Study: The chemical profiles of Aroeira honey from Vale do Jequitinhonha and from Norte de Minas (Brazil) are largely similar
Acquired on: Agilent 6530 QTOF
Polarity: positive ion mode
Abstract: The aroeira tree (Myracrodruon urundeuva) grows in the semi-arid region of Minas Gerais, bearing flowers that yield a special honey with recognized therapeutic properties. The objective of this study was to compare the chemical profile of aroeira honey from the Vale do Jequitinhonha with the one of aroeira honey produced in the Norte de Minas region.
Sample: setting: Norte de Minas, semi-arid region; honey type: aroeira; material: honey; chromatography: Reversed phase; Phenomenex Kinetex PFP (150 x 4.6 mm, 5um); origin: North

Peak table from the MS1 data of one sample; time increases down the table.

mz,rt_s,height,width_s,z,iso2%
255.092,551,3.5e3,4,-,-
467.187,551,2.8e3,4,1,69
279.046,551,2.5e3,3,-,-
357.144,551,2.5e3,5,-,-
181.107,551,2.4e3,3,-,-
261.039,551,2.2e3,6,-,-
371.181,551,2.2e3,2,-,-
258.124,551,2.2e3,3,-,-
323.029,551,1.8e3,4,-,-
383.301,551,1.7e3,5,-,-
221.104,551,1.6e3,3,-,-
321.094,551,1.6e3,5,-,-
415.234,551,1.5e3,3,-,-
248.095,551,1.4e3,4,-,-
281.046,551,1.3e3,4,-,-
439.234,551,1.2e3,4,-,-
267.064,551,1.2e3,18,-,-
597.295,551,1.1e3,3,-,-
511.175,551,1.1e3,4,-,-
227.054,551,9.9e2,3,-,-
103.055,551,9.7e2,8,-,-
399.257,551,9.6e2,3,-,-
527.183,551,9.4e2,4,-,-
127.007,552,3.6e3,4,-,-
387.169,552,3.0e3,4,-,-
111.082,552,2.3e3,3,-,-
239.113,552,2.3e3,5,-,-
541.227,552,2.2e3,3,1,45
455.208,552,2.0e3,3,-,-
172.101,552,1.9e3,4,-,-
249.093,552,1.9e3,3,-,-
289.077,552,1.7e3,3,-,-
527.235,552,1.5e3,3,-,-
223.065,552,1.4e3,8,-,-
267.061,552,1.2e3,5,-,-
105.043,552,1.2e3,6,-,-
323.108,552,1.1e3,4,-,-
509.169,552,1.1e3,4,-,-
138.964,552,1.0e3,23,-,-
109.101,552,2.5e3,6,-,-
191.076,552,1.7e3,4,-,-
225.057,552,1.6e3,3,-,-
509.177,552,1.1e3,6,-,-
231.081,552,1.0e3,10,-,-
126.949,552,9.7e2,13,-,-
315.158,553,1.8e3,20,-,-
124.964,553,1.1e3,8,-,-
414.269,553,1.1e3,12,-,-
146.093,553,1.8e3,5,-,-
111.045,553,1.3e3,10,-,-
465.186,553,1.0e3,9,-,-
431.181,554,2.5e3,3,-,-
147.055,554,2.1e3,4,-,-
257.100,554,2.1e3,4,-,-
152.983,554,1.1e3,17,-,-
169.079,554,1.1e3,5,-,-
139.111,554,9.9e2,5,-,-
273.185,554,9.7e2,8,-,-
362.197,555,1.7e3,4,-,-
473.194,555,1.1e3,5,-,-
286.126,555,1.3e3,4,-,-
141.037,555,1.2e3,18,-,-
319.173,556,2.7e3,6,-,-
124.038,556,1.5e3,8,-,-
228.103,556,1.4e3,6,-,-
287.138,556,1.3e3,6,-,-
377.169,556,1.3e3,6,-,-
287.104,557,3.6e3,4,-,-
411.164,557,2.1e3,4,-,-
169.077,557,3.0e3,4,-,-
201.125,557,1.1e3,4,-,-
255.113,557,1.1e3,11,-,-
289.163,558,3.3e3,5,-,-
271.084,558,2.5e3,4,-,-
244.942,558,1.5e3,14,-,-
264.121,558,1.1e3,10,-,-
271.087,558,2.7e3,4,-,-
152.904,558,1.2e3,29,-,-
324.134,558,1.1e3,12,-,-
265.025,558,9.6e2,3,-,-
337.092,559,1.9e3,6,-,-
129.103,559,1.5e3,12,-,-
261.126,559,1.5e3,8,-,-
150.112,559,1.1e3,28,-,-
162.112,559,1.1e3,23,-,-
261.052,559,1.1e3,6,-,-
384.160,559,1.0e3,6,-,-
305.154,559,1.4e3,19,-,-
507.268,559,1.1e3,3,-,-
348.132,559,1.0e3,5,-,-
218.081,560,3.3e3,4,-,-
236.093,560,2.5e3,3,-,-
357.147,560,2.1e3,4,-,-
102.130,560,1.5e3,4,-,-
116.932,560,1.2e3,15,-,-
427.152,560,1.2e3,8,-,-
287.143,560,1.1e3,6,-,-
166.961,560,9.4e2,8,-,-
234.149,560,9.6e2,20,-,-
447.176,561,1.3e3,11,-,-
